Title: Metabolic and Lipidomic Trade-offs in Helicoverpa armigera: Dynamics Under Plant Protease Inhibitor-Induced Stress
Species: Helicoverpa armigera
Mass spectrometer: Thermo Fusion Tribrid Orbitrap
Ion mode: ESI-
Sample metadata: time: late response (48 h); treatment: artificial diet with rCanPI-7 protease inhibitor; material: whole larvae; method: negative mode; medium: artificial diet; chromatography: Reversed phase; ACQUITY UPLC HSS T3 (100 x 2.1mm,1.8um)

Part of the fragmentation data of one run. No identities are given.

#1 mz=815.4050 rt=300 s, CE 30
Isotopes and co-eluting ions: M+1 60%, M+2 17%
100.9335   100%, 158.9754   53%

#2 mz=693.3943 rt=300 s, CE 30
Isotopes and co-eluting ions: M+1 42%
205.1597   9%, 277.1811   22%, 278.1849   4%, 347.2228   21%, 395.2438   5%, 437.2546   49%, 438.2582   7%, 439.2602   9%, 655.4221   100%, 657.4294   35%

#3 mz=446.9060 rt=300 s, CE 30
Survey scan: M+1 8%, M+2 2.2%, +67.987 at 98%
146.9608   5%, 174.9560   100%, 242.9436   9%

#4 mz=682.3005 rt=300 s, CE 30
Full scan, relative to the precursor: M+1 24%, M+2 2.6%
102.9240   41%, 118.8917   44%, 201.1207   45%, 273.7285   48%, 298.8086   46%, 513.6699   46%, 599.7932   50%, 654.3062   91%, 673.4540   53%, 682.2969   100%

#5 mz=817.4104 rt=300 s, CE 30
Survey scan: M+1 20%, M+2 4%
100.9335   100%, 101.9337   51%, 102.9316   14%, 121.0034   8%, 158.9754   47%, 159.9753   12%, 195.9633   9%, 245.9259   9%, 542.1611   9%, 721.3187   11%

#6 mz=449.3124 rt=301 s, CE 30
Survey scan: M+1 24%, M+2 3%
91.8164   33%, 151.9551   31%, 173.4834   100%, 173.4925   55%, 178.0842   42%, 185.5904   35%, 196.6767   31%, 244.8983   56%

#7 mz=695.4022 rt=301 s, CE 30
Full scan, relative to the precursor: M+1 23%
314.1883   20%, 317.8072   23%, 326.3299   25%, 409.3169   29%, 439.2617   21%, 456.0334   22%, 599.8431   22%, 615.8765   23%, 657.4258   100%, 685.2106   21%

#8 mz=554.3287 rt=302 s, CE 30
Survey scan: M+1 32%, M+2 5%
116.9283   17%, 283.1372   12%, 327.1269   100%, 327.1493   3%, 486.2870   5%

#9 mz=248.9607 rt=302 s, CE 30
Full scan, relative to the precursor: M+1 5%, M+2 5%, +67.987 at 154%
112.9855   100%, 173.4845   8%

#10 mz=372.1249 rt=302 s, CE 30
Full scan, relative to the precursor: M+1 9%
84.9385   6%, 99.9257   61%, 100.9335   100%, 116.9284   37%, 144.9230   12%, 145.9305   8%, 265.1260   4%, 283.1370   20%, 327.1269   45%

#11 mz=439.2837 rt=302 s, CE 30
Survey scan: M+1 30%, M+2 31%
84.0890   55%, 166.9242   100%, 207.1921   49%, 408.3903   59%

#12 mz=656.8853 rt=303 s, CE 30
112.9855   22%, 205.1598   16%, 248.9606   16%, 277.1811   83%, 278.1845   60%, 347.2229   59%, 348.2263   73%, 396.2477   15%, 437.2547   66%, 438.2581   100%

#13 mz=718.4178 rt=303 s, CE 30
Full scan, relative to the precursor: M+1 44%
170.1738   96%, 174.1027   85%, 174.9560   93%, 266.8689   83%, 329.7803   88%, 412.8981   82%, 415.9227   81%, 470.5402   100%, 485.8261   93%, 513.9387   88%

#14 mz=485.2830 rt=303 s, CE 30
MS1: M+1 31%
485.2006   1%, 485.2829   100%

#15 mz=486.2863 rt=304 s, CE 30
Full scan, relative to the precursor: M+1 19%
127.9472   1%, 196.7803   1%, 217.8554   1%, 279.3516   1%, 430.7457   1%, 481.7588   1%, 486.2862   100%

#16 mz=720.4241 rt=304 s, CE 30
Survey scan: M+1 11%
148.8115   29%, 148.8173   46%, 148.8232   54%, 148.8286   70%, 148.8358   100%, 148.8414   35%, 148.8471   51%, 148.8586   32%, 455.0755   29%, 569.1642   30%

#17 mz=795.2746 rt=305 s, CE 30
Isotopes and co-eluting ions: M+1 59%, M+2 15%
100.9335   100%, 139.0069   14%, 158.9755   43%, 275.2815   3%, 596.6920   3%

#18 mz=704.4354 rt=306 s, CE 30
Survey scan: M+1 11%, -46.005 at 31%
112.9854   79%, 348.2255   15%, 349.2294   20%, 439.2621   30%, 440.2648   27%, 484.8065   13%, 530.2836   13%, 565.8641   14%, 656.4252   14%, 658.4305   100%

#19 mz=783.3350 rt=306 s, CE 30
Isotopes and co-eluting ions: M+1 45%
77.9078   4%, 102.9564   5%, 126.9050   100%, 238.9138   4%, 238.9315   6%, 406.3287   5%, 431.0926   4%, 559.4802   4%, 698.9357   5%, 776.7971   4%

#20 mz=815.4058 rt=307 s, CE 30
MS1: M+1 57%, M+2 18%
100.9335   100%, 158.9753   41%

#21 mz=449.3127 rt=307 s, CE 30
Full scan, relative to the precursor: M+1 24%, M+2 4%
170.9540   68%, 174.9559   100%, 176.9598   88%, 223.8107   69%, 244.8985   90%, 342.0552   69%, 347.1353   74%, 407.0922   93%, 407.1721   81%

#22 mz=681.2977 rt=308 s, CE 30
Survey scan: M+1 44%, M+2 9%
77.9207   59%, 129.0660   59%, 167.1972   60%, 188.9537   59%, 264.0197   73%, 302.7735   57%, 624.1263   56%, 653.3046   100%

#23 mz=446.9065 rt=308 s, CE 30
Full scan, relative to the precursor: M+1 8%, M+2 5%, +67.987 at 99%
146.9610   4%, 174.9560   100%, 242.9437   10%

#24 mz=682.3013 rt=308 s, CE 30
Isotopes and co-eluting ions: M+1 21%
148.8141   32%, 148.8200   28%, 148.8257   31%, 148.8319   100%, 148.8385   39%, 148.8439   36%, 148.8498   30%, 366.9124   18%, 524.7411   20%, 541.9319   19%

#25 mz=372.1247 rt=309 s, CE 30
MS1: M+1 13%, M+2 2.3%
84.9384   7%, 99.9257   56%, 100.9335   100%, 101.9406   7%, 116.9284   37%, 144.9233   9%, 145.9304   6%, 265.1279   5%, 283.1371   18%, 327.1267   45%

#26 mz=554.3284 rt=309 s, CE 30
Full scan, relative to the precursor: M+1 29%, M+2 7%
100.9335   4%, 116.9283   20%, 269.2480   7%, 283.1368   10%, 327.1270   100%, 409.1200   4%, 486.2866   9%, 546.7033   3%

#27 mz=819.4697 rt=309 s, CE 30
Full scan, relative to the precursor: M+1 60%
99.8734   16%, 239.1187   22%, 278.8589   15%, 340.9720   18%, 355.1776   18%, 417.6531   21%, 559.2913   56%, 615.3530   57%, 658.4676   16%, 819.4682   100%

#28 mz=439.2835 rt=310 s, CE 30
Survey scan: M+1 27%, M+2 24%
119.8380   20%, 148.8083   22%, 148.8161   39%, 148.8248   51%, 148.8335   100%, 148.8427   49%, 148.8509   43%, 148.8585   25%, 148.8746   24%, 166.9246   21%

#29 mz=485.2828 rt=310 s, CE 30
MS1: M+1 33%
112.9854   1%, 173.4864   2%, 485.2828   100%

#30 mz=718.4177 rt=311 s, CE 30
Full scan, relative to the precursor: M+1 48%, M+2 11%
81.8808   94%, 82.9908   78%, 88.9815   73%, 122.9709   94%, 231.8723   91%, 407.2334   99%, 407.3073   77%, 443.0821   100%, 467.3569   80%, 632.4773   87%
